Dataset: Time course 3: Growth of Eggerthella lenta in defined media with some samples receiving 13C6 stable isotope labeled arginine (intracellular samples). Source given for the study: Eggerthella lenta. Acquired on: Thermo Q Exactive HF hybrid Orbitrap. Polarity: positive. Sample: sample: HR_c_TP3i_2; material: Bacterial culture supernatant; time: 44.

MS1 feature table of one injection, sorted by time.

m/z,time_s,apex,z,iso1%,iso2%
85.0761,393,1.9e5,-,-,-
120.0657,393,1.8e5,-,-,-
60.0640,393,1.6e5,-,-,-
117.1388,393,9.2e4,-,-,-
174.9534,393,6.5e4,-,-,-
196.1530,393,6.2e4,-,-,-
76.0758,393,5.9e4,-,-,-
186.1962,393,4.4e4,-,-,-
145.1701,394,2.2e5,-,-,-
308.8585,394,5.1e4,-,-,-
72.0809,394,6.7e5,-,-,-
254.1613,394,5.7e5,1,13,-
214.1501,394,2.1e5,-,-,-
120.1036,394,1.9e5,-,-,-
60.0576,394,5.4e4,-,-,-
157.1086,395,3.4e5,-,-,-
214.0338,395,3.0e5,-,-,-
196.1805,395,1.5e5,-,-,-
214.0637,395,1.1e5,-,-,-
196.1205,395,7.8e4,-,-,-
160.1333,395,7.4e4,-,-,-
184.9333,395,6.5e4,-,-,-
198.1237,395,4.2e4,-,-,-
200.0744,395,3.9e4,-,-,-
95.0492,396,1.9e5,-,-,-
163.1288,396,1.3e5,-,-,-
213.9742,396,4.8e4,-,-,-
214.0602,396,1.0e5,-,-,-
214.1258,396,7.7e4,-,-,-
198.1958,396,6.0e4,-,-,-
90.0551,397,3.4e5,-,-,-
60.0446,397,2.5e5,-,-,-
214.0673,397,2.4e5,-,-,-
74.1081,397,1.0e5,-,-,-
196.2210,397,5.6e4,-,-,-
166.1076,397,5.3e4,-,-,-
74.0602,398,1.1e5,-,-,-
93.0739,398,6.7e4,-,-,-
75.1025,398,3.9e4,-,-,-
102.1278,398,3.3e5,-,-,-
360.2019,398,1.3e5,-,-,-
713.0678,398,1.2e5,-,-,-
75.0936,398,1.1e5,-,-,-
711.0712,398,1.1e5,-,-,-
715.0651,398,9.7e4,-,-,-
709.0743,398,6.3e4,-,-,-
717.0618,398,5.9e4,-,-,-
78.0422,398,5.3e4,-,-,-
213.2081,399,7.9e4,-,-,-
214.9773,399,7.4e4,-,-,-
159.0267,399,5.1e4,-,-,-
196.1864,399,5.0e4,-,-,-
213.9680,399,4.4e4,-,-,-
84.9113,400,2.1e5,-,-,-
333.2603,400,6.4e4,-,-,-
214.1381,400,4.4e4,-,-,-
215.0358,400,4.0e4,-,-,-
90.0551,401,3.4e5,-,-,-
85.0761,401,1.9e5,-,-,-
206.0853,401,4.4e4,-,-,-
437.1792,401,4.2e4,-,-,-
196.9102,401,3.9e4,-,-,-
210.1126,401,1.7e5,-,-,-
214.1441,401,1.7e5,-,-,-
86.9087,401,1.1e5,-,-,-
77.0389,402,5.7e5,1,8,-
214.1222,402,6.4e4,-,-,-
186.9300,402,4.0e4,-,-,-
72.0809,403,6.6e5,-,-,-
102.1279,403,3.3e5,-,-,-
214.1122,403,1.9e5,-,-,-
150.0585,403,1.3e5,-,-,-
114.0664,403,1.2e5,-,-,-
129.1024,403,1.2e5,-,-,-
198.9073,403,4.2e4,-,-,-
70.0653,403,5.4e5,-,-,-
145.1086,403,4.7e5,1,6,-
150.1253,403,2.7e5,-,-,-
120.1036,403,1.8e5,-,-,-
184.9854,403,1.1e5,-,-,-
191.0847,403,8.3e4,-,-,-
100.0394,403,7.0e4,-,-,-
214.1312,403,5.4e4,-,-,-
196.1527,403,5.1e4,-,-,-
241.2281,403,4.4e4,-,-,-
73.0762,404,3.6e5,-,-,-
85.0761,404,2.2e5,-,-,-
198.1960,404,5.2e4,-,-,-
172.9567,405,1.9e5,-,-,-
167.1292,405,5.1e4,-,-,-
77.0390,406,5.5e5,-,-,-
116.1071,406,1.3e5,-,-,-
126.1027,406,1.1e5,-,-,-
74.0849,406,9.0e4,-,-,-
156.1498,406,7.7e4,-,-,-
254.1613,406,2.9e5,-,-,-
159.0919,406,1.6e5,-,-,-
130.0653,406,9.9e4,-,-,-
132.0811,406,9.2e4,-,-,-
144.0810,406,6.5e4,-,-,-
73.0762,407,3.4e5,-,-,-
112.8958,407,3.4e5,-,-,-
214.0296,407,2.5e5,-,-,-
265.1120,407,2.2e5,-,-,-
146.0602,407,1.4e5,-,-,-
74.0931,407,1.4e5,-,-,-
171.1128,407,1.0e5,-,-,-
206.0950,407,7.1e4,-,-,-
89.1074,407,6.9e4,-,-,-
281.0093,408,3.7e5,-,-,-
300.2688,408,8.5e4,-,-,-
114.8929,408,7.1e4,-,-,-
219.0483,408,4.0e4,-,-,-
131.0493,408,5.3e5,1,13,-
149.0599,408,4.1e5,-,-,-
167.0834,408,2.7e5,-,-,-
107.0493,408,2.5e5,-,-,-
91.0543,408,2.4e5,-,-,-
338.2248,408,1.4e5,-,-,-
215.1051,408,9.9e4,-,-,-
214.0588,408,8.0e4,-,-,-
121.0779,408,7.3e4,-,-,-
121.0650,408,6.1e4,-,-,-
325.9598,409,3.8e5,-,-,-
111.0918,409,3.3e5,-,-,-
102.1278,409,3.2e5,-,-,-
409.9210,409,2.9e5,-,-,-
85.0761,409,1.6e5,-,-,-
411.9192,409,6.8e4,-,-,-
214.1263,409,5.1e4,-,-,-
93.0700,409,4.8e4,-,-,-
380.2183,410,1.8e5,-,-,-
214.0488,410,4.4e4,-,-,-
247.0581,411,2.4e5,-,-,-
79.9898,411,1.4e5,-,-,-
203.2237,411,1.3e5,-,-,-
201.0887,411,1.1e5,-,-,-
209.1020,411,8.4e4,-,-,-
126.9210,411,6.9e4,-,-,-
214.9758,411,6.1e4,-,-,-
180.1499,411,4.7e4,-,-,-
878.5765,411,4.5e4,-,-,-
234.1258,412,6.7e5,1,13,7
458.7704,412,3.0e5,-,-,-
374.8089,412,2.3e5,-,-,-
542.7321,412,2.3e5,-,-,-
236.1410,412,1.9e5,1,18,-
74.0941,412,1.7e5,-,-,-
460.7686,412,1.1e5,-,-,-
710.6545,412,1.0e5,-,-,-
626.6935,412,1.0e5,-,-,-
544.7303,412,9.4e4,-,-,-
376.8071,412,9.0e4,-,-,-
63.0104,412,7.8e4,-,-,-
156.0424,412,6.9e4,-,-,-
628.6916,412,6.4e4,-,-,-
794.6160,412,5.8e4,-,-,-
294.8436,412,5.7e4,-,-,-
796.6136,412,5.6e4,-,-,-
210.8828,412,5.6e4,-,-,-
197.0686,412,5.3e4,-,-,-
74.1014,412,5.3e4,-,-,-
63.0114,412,5.3e4,-,-,-
712.6526,412,4.8e4,-,-,-
421.2370,412,4.5e4,-,-,-
291.9752,416,1.7e5,-,-,-
142.0039,416,1.4e5,-,-,-
198.1769,416,1.3e5,-,-,-
232.0271,416,1.0e5,-,-,-
170.1290,416,9.4e4,-,-,-
439.0335,416,8.8e4,-,-,-
375.9366,416,8.2e4,-,-,-
142.0977,416,5.0e4,-,-,-
128.0820,416,5.0e4,-,-,-
196.2185,416,4.2e4,-,-,-
73.0287,416,4.0e4,-,-,-
345.1845,417,5.4e5,1,14,-
112.8958,417,3.4e5,-,-,-
280.8186,417,1.7e5,-,-,-
196.1804,417,1.3e5,-,-,-
131.6748,417,1.2e5,-,-,-
74.0602,417,1.1e5,-,-,-
459.8978,417,9.2e4,-,-,-
543.8597,417,8.2e4,-,-,-
627.8204,417,7.4e4,-,-,-
69.0700,417,6.7e4,-,-,-
75.0317,417,5.2e4,-,-,-
629.8189,417,4.9e4,-,-,-
121.0873,417,4.6e4,-,-,-
78.0423,417,4.4e4,-,-,-
88.0758,417,4.9e5,-,-,-
214.0671,417,1.6e5,-,-,-
132.5292,417,1.3e5,-,-,-
214.0605,417,1.0e5,-,-,-
141.1388,417,9.4e4,-,-,-
114.8929,417,9.1e4,-,-,-
282.8160,417,7.8e4,-,-,-
77.0374,417,7.1e4,-,-,-
144.1133,417,5.3e4,-,-,-
159.0267,417,5.2e4,-,-,-
173.1285,417,4.9e4,-,-,-
200.0745,417,4.4e4,-,-,-
450.7392,417,4.1e4,-,-,-
214.9716,419,1.3e5,-,-,-
176.0917,419,1.0e5,-,-,-
72.0809,420,7.0e5,-,-,-
214.1495,420,2.2e5,-,-,-
70.0653,420,4.9e5,-,-,-
73.0761,420,2.3e5,-,-,-
158.0242,420,1.1e5,-,-,-
117.1387,420,1.0e5,-,-,-
184.1813,420,8.1e4,-,-,-
437.9057,420,5.2e4,-,-,-
353.9443,420,4.3e4,-,-,-
196.1658,421,2.8e5,1,20,-
214.0356,421,1.5e5,-,-,-
196.1560,421,7.3e4,-,-,-
212.8527,421,5.0e4,-,-,-
158.1653,421,4.1e4,-,-,-
159.1494,422,4.3e4,-,-,-
196.1793,422,1.1e5,-,-,-
352.8164,422,6.0e4,-,-,-
77.0389,423,5.8e5,-,-,-
74.0984,423,3.0e5,-,-,-
268.8548,423,9.2e4,-,-,-
139.9149,423,8.7e4,-,-,-
89.1074,423,5.6e4,-,-,-
118.0689,423,4.3e4,-,-,-
142.1226,423,4.0e4,-,-,-
196.1835,423,4.0e4,-,-,-
115.1231,424,2.2e5,-,-,-
213.2078,424,6.9e4,-,-,-
140.9957,424,4.3e4,-,-,-
150.1278,424,4.1e4,-,-,-
182.1653,424,9.5e4,-,-,-
60.0558,424,8.0e4,-,-,-
154.1340,424,6.6e4,-,-,-
114.1278,424,4.8e4,-,-,-
231.1029,424,4.2e4,-,-,-
214.2044,424,4.1e4,-,-,-
214.0638,425,1.1e5,-,-,-
214.0545,425,7.3e4,-,-,-
229.1552,425,5.0e4,-,-,-
69.0699,426,2.5e5,1,11,15
214.1434,426,1.0e5,-,-,-
214.1189,426,5.1e4,-,-,-
207.1420,427,5.5e5,1,9,-
204.1234,427,2.8e5,-,-,-
214.1464,427,2.5e5,1,13,-
196.1788,427,1.0e5,-,-,-
182.0816,427,4.7e4,-,-,-
196.2207,427,4.7e4,-,-,-
192.0402,427,4.7e4,-,-,-
69.0700,427,5.7e5,1,5,6
232.0270,427,3.5e5,-,-,-
113.1074,427,2.6e5,-,-,-
269.9829,427,2.3e5,-,-,-
130.0865,427,2.1e5,-,-,-
237.0868,427,1.5e5,-,-,-
85.0761,427,1.4e5,-,-,-
175.1192,427,1.3e5,-,-,-
345.1846,427,1.2e5,-,-,-
139.1192,427,1.0e5,-,-,-
273.0535,427,8.9e4,-,-,-
138.1221,427,8.7e4,-,-,-
156.0424,427,8.4e4,-,-,-
127.0868,427,8.2e4,-,-,-
215.1033,427,7.2e4,-,-,-
447.2026,427,6.9e4,-,-,-
137.1189,427,6.2e4,-,-,-
448.2099,427,6.0e4,-,-,-
131.6763,427,5.9e4,-,-,-
132.5298,427,5.8e4,-,-,-
400.0698,427,5.4e4,-,-,-
99.0917,427,5.0e4,-,-,-
234.0270,427,4.8e4,-,-,-
185.1654,427,4.8e4,-,-,-
277.0247,427,4.8e4,-,-,-
140.1266,427,4.4e4,-,-,-
221.9985,427,4.1e4,-,-,-
446.1359,427,4.0e4,-,-,-
317.1160,427,3.9e4,-,-,-
72.0809,428,6.6e5,-,-,-
214.1498,428,1.7e5,1,18,-
254.0084,428,9.5e4,-,-,-
91.1133,428,6.5e4,-,-,-
319.1166,428,6.2e4,-,-,-
263.0246,428,5.8e4,-,-,-
139.0503,428,5.6e4,-,-,-
362.1138,428,4.8e4,-,-,-
363.1212,428,4.1e4,-,-,-
120.1035,429,6.0e5,-,-,-
221.0925,429,1.3e5,-,-,-
97.0761,429,6.7e4,-,-,-
101.0710,429,4.4e4,-,-,-
212.2121,429,4.3e4,-,-,-
200.1644,429,4.3e4,-,-,-
111.0918,429,3.0e5,-,-,-
102.1278,429,2.9e5,-,-,-
73.0761,429,2.2e5,-,-,-
214.0670,429,1.5e5,-,-,-
228.1456,429,1.1e5,-,-,-
237.1760,429,1.1e5,-,-,-
215.1052,429,9.8e4,-,-,-
86.1004,429,8.7e4,-,-,-
106.0864,430,2.9e5,-,-,-
62.0603,431,2.8e5,-,-,-
214.9774,431,6.1e4,-,-,-
213.2073,431,5.4e4,-,-,-
170.1598,432,4.0e4,-,-,-
214.0501,433,5.0e4,-,-,-
138.9955,433,4.7e4,-,-,-
214.1119,433,1.8e5,-,-,-
159.9694,433,1.1e5,-,-,-
97.9688,433,9.0e4,-,-,-
132.1078,433,6.4e4,-,-,-
74.1023,433,5.2e4,-,-,-
73.0761,435,2.2e5,-,-,-
196.1552,435,4.6e4,-,-,-
263.1814,435,9.8e4,-,-,-
140.9958,435,4.5e4,-,-,-
187.0580,437,1.4e5,-,-,-
182.1028,437,5.6e4,-,-,-
203.0317,437,5.0e4,-,-,-
165.0758,437,4.2e4,-,-,-
144.9823,437,6.0e5,-,-,-
141.9587,437,4.2e5,-,-,-
111.0918,437,3.0e5,-,-,-
105.0700,437,9.9e4,-,-,-
184.9854,437,8.4e4,-,-,-
172.9566,437,7.5e4,-,-,-
208.1669,437,5.9e4,-,-,-
121.9663,437,4.6e4,-,-,-
182.9854,438,3.9e5,-,-,-
146.9805,438,2.5e5,-,-,-
113.9638,438,5.6e4,-,-,-
287.8890,438,4.0e4,-,-,-
70.0653,438,3.7e5,-,-,-
153.1024,438,2.6e5,1,9,-
60.0446,438,2.1e5,-,-,-
102.0551,441,1.7e5,-,-,-
353.0292,441,1.4e5,-,-,-
175.1192,441,1.2e5,-,-,-
245.0044,441,1.0e5,-,-,-
61.0109,441,6.4e4,-,-,-
209.9968,441,5.8e4,-,-,-
239.9542,441,5.3e4,-,-,-
214.0324,441,2.3e5,-,-,-
194.0225,441,1.5e5,-,-,-
122.0813,441,1.3e5,-,-,-
271.9656,441,1.2e5,-,-,-
249.9831,441,1.2e5,-,-,-
248.9752,441,1.0e5,-,-,-
352.0213,441,8.0e4,-,-,-
106.0487,441,5.6e4,-,-,-
87.0264,441,5.4e4,-,-,-
355.0294,441,4.2e4,-,-,-
251.9841,441,3.9e4,-,-,-
255.0978,442,6.5e5,1,11,-
138.0552,442,4.4e5,-,-,-
123.0554,442,2.6e5,-,-,-
214.1441,442,1.5e5,-,-,-
157.0974,443,1.7e5,-,-,-
161.1106,443,9.7e4,-,-,-
109.0762,443,6.9e4,-,-,-
214.1190,443,5.1e4,-,-,-
214.1493,444,2.0e5,-,-,-
214.0497,444,4.4e4,-,-,-
86.0601,445,1.2e5,-,-,-
73.0761,445,1.6e5,-,-,-
103.0867,445,7.5e4,-,-,-
214.1475,446,2.1e5,1,14,-
104.0707,446,1.4e5,-,-,-
198.1769,446,1.2e5,-,-,-
210.1246,446,5.2e4,-,-,-
119.0856,446,4.1e4,-,-,-
84.0809,447,1.3e5,-,-,-
214.1226,447,7.3e4,-,-,-
139.9881,447,4.4e4,-,-,-
194.1180,447,3.0e5,-,-,-
214.0296,447,1.6e5,-,-,-
196.1616,447,1.1e5,-,-,-
196.1560,447,4.3e4,-,-,-
186.9812,447,4.1e4,-,-,-
231.1029,448,4.3e4,-,-,-
122.0636,449,8.9e4,-,-,-
105.0370,449,5.9e4,-,-,-
92.0370,449,1.2e5,-,-,-
143.9592,449,4.3e4,-,-,-
142.9482,450,4.5e4,-,-,-
214.1407,451,5.2e4,-,-,-
106.0864,451,1.3e5,-,-,-
107.9668,451,4.4e4,-,-,-
90.0551,452,1.5e5,-,-,-
83.0605,452,1.1e5,-,-,-
151.1094,453,3.1e5,-,-,-
73.0761,453,1.5e5,-,-,-
105.0448,453,9.5e4,-,-,-
103.9557,453,6.6e4,-,-,-
105.0700,453,1.1e5,-,-,-
